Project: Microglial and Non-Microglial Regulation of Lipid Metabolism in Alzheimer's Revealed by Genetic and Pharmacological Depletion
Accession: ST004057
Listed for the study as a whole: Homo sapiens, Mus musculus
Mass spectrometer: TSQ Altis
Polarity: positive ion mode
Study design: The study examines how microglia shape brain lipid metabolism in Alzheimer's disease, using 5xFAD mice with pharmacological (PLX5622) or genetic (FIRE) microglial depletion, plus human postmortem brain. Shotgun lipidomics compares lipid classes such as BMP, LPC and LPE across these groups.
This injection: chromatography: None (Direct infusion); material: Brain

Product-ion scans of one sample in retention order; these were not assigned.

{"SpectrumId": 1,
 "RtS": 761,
 "mz": [502.152, 516.167, 529.169, 530.286, 578.831, 597.084, 653.223, 680.334, 681.388, 726.448, 737.470, 738.560, 740.533, 741.445, 760.420, 764.572, 765.578, 766.491, 767.435, 768.508, 769.490, 788.537, 789.392, 790.486, 792.288, 793.439, 794.558, 795.524, 812.545, 813.466, 814.387, 815.378, 816.444, 818.714, 819.803, 840.381],
 "intensity": [69, 173, 66, 115, 99, 77, 122, 720, 278, 80, 227, 167, 567, 271, 71, 85, 154, 1000, 331, 242, 101, 132, 92, 135, 81, 140, 249, 119, 124, 194, 151, 73, 80, 79, 60, 83]}

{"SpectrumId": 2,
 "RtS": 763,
 "mz": [502.328, 516.193, 528.195, 529.318, 530.342, 653.371, 654.426, 679.502, 680.311, 681.363, 682.384, 737.459, 738.538, 739.417, 740.438, 741.499, 752.639, 753.654, 756.487, 758.851, 766.454, 767.495, 768.404, 788.401, 792.527, 794.458, 795.599, 805.336, 811.431, 812.443, 814.638, 815.648, 816.552, 817.243, 825.625, 878.374],
 "intensity": [203, 190, 69, 71, 100, 142, 85, 130, 1000, 355, 84, 262, 279, 91, 537, 113, 85, 95, 68, 68, 978, 293, 154, 228, 180, 141, 205, 66, 68, 201, 92, 63, 119, 91, 64, 65]}

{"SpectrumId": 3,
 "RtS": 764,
 "mz": [502.253, 516.229, 517.193, 528.215, 530.224, 653.238, 679.290, 680.317, 681.436, 682.211, 709.385, 737.584, 739.634, 740.403, 741.430, 742.505, 751.446, 752.480, 765.456, 766.468, 767.533, 768.449, 780.586, 782.410, 788.414, 789.412, 790.691, 792.497, 793.680, 794.562, 795.597, 812.511, 813.528, 814.427, 815.979, 840.539],
 "intensity": [159, 405, 135, 236, 116, 192, 88, 1000, 219, 129, 91, 129, 133, 624, 207, 81, 110, 292, 153, 903, 581, 252, 145, 110, 296, 177, 107, 156, 137, 445, 123, 156, 269, 78, 134, 199]}

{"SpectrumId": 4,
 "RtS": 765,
 "mz": [502.295, 516.260, 517.302, 530.166, 653.421, 679.481, 680.368, 681.306, 682.254, 737.444, 738.519, 739.429, 740.469, 741.618, 742.373, 765.464, 766.475, 767.505, 768.499, 781.688, 782.629, 788.471, 792.633, 793.567, 794.525, 795.553, 796.484, 799.587, 812.417, 813.487, 814.463, 815.365, 816.445, 817.516, 819.848, 839.633],
 "intensity": [126, 274, 75, 96, 138, 53, 777, 312, 60, 202, 129, 55, 360, 187, 72, 133, 1000, 496, 193, 62, 54, 257, 145, 144, 214, 53, 103, 57, 195, 78, 91, 104, 63, 69, 76, 60]}

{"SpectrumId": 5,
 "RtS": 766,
 "mz": [405.715, 472.115, 502.162, 516.319, 517.253, 530.363, 578.251, 653.469, 679.313, 680.389, 681.283, 682.656, 737.521, 738.594, 739.624, 740.489, 741.429, 765.452, 766.481, 767.370, 768.414, 780.558, 788.456, 789.479, 792.564, 793.646, 794.469, 795.505, 812.493, 816.450, 817.670, 818.712, 819.699, 820.532, 821.463, 841.354],
 "intensity": [94, 102, 235, 274, 121, 180, 70, 130, 63, 791, 379, 106, 269, 91, 172, 361, 263, 59, 1000, 270, 270, 58, 78, 100, 92, 77, 323, 146, 230, 195, 88, 107, 92, 171, 63, 125]}

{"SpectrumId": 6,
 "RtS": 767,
 "mz": [502.267, 516.202, 517.223, 613.500, 653.391, 654.386, 680.348, 681.319, 682.340, 683.328, 737.517, 738.455, 739.431, 740.425, 741.430, 752.570, 753.443, 766.451, 767.488, 768.441, 788.528, 789.501, 792.374, 793.644, 794.553, 795.562, 798.549, 809.490, 811.417, 812.432, 813.539, 816.489, 817.377, 818.537, 840.476, 860.571],
 "intensity": [232, 426, 102, 62, 107, 112, 721, 310, 89, 61, 323, 180, 78, 433, 219, 55, 73, 1000, 372, 217, 210, 109, 80, 83, 159, 171, 70, 90, 64, 274, 98, 170, 90, 118, 176, 60]}

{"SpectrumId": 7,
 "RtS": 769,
 "mz": [460.334, 472.114, 502.161, 503.464, 516.219, 517.282, 653.291, 654.374, 679.394, 680.328, 681.441, 682.318, 737.455, 738.510, 739.488, 740.445, 741.470, 752.619, 756.278, 765.506, 766.422, 767.459, 768.429, 769.575, 778.585, 788.468, 792.688, 793.485, 794.507, 795.653, 812.442, 816.593, 820.661, 848.640, 897.000, 997.835],
 "intensity": [59, 76, 292, 75, 277, 77, 97, 106, 114, 966, 295, 102, 251, 86, 91, 610, 108, 57, 96, 68, 1000, 424, 269, 72, 62, 72, 107, 72, 268, 61, 192, 170, 55, 66, 91, 61]}

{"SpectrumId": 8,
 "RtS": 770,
 "mz": [502.160, 516.249, 528.404, 628.011, 653.565, 654.332, 679.307, 680.367, 681.426, 682.416, 737.496, 738.554, 739.373, 740.543, 741.360, 742.445, 752.462, 754.251, 764.426, 765.441, 766.439, 767.509, 768.430, 788.405, 792.899, 794.528, 795.327, 812.567, 813.655, 814.564, 816.492, 817.519, 839.521, 840.378, 856.004, 979.671],
 "intensity": [132, 205, 95, 59, 118, 157, 53, 663, 204, 44, 212, 103, 196, 501, 146, 57, 70, 43, 57, 60, 1000, 482, 167, 139, 75, 277, 122, 73, 106, 113, 139, 90, 77, 43, 66, 62]}

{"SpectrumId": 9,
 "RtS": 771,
 "mz": [472.265, 502.231, 516.209, 517.130, 529.230, 653.465, 654.363, 655.367, 680.336, 681.346, 735.010, 737.423, 738.437, 739.392, 740.540, 741.440, 742.327, 752.330, 753.365, 765.538, 766.488, 767.516, 768.431, 782.602, 788.349, 790.508, 792.497, 794.522, 795.530, 808.524, 812.405, 815.445, 816.373, 819.496, 833.284, 862.531],
 "intensity": [130, 308, 265, 136, 98, 220, 77, 106, 789, 446, 127, 413, 160, 154, 644, 279, 113, 67, 112, 146, 1000, 375, 319, 96, 408, 110, 114, 240, 122, 74, 172, 84, 204, 90, 79, 68]}

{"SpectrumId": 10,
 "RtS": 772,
 "mz": [502.183, 516.276, 517.408, 528.323, 529.245, 652.457, 653.513, 654.347, 679.362, 680.330, 681.335, 682.328, 736.516, 737.471, 738.545, 739.489, 740.485, 741.437, 746.508, 752.550, 753.386, 765.467, 766.505, 767.573, 768.545, 769.539, 782.693, 788.473, 792.656, 794.486, 795.486, 812.462, 813.638, 816.509, 817.638, 834.583],
 "intensity": [109, 212, 105, 98, 77, 54, 85, 86, 73, 937, 366, 63, 99, 386, 116, 105, 487, 317, 78, 105, 74, 152, 1000, 398, 274, 68, 60, 203, 53, 150, 164, 155, 83, 106, 58, 63]}

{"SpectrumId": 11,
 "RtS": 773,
 "mz": [502.103, 503.271, 510.389, 516.213, 517.156, 530.337, 653.363, 655.482, 680.327, 681.338, 682.315, 737.503, 738.488, 740.457, 741.475, 742.625, 752.499, 756.251, 765.530, 766.555, 767.490, 768.365, 769.505, 781.110, 788.694, 789.453, 790.570, 794.527, 795.380, 796.494, 812.513, 813.435, 815.538, 839.545, 840.630, 841.394],
 "intensity": [111, 63, 91, 173, 52, 48, 163, 55, 857, 268, 132, 241, 195, 431, 98, 73, 48, 63, 150, 1000, 270, 205, 56, 59, 74, 84, 76, 174, 131, 83, 97, 54, 58, 64, 91, 58]}

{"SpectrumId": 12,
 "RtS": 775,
 "mz": [472.073, 502.025, 516.273, 528.256, 530.251, 573.262, 586.103, 653.468, 654.348, 679.605, 680.326, 681.357, 682.411, 706.425, 737.489, 738.525, 739.542, 740.388, 741.455, 749.631, 752.369, 765.595, 766.464, 767.469, 768.423, 788.493, 792.273, 794.520, 795.528, 812.514, 814.379, 816.480, 817.653, 840.527, 841.573, 844.548],
 "intensity": [121, 169, 287, 116, 156, 77, 78, 140, 89, 85, 998, 362, 191, 108, 229, 178, 149, 444, 309, 115, 126, 105, 1000, 457, 200, 195, 142, 303, 256, 129, 115, 154, 142, 125, 83, 89]}
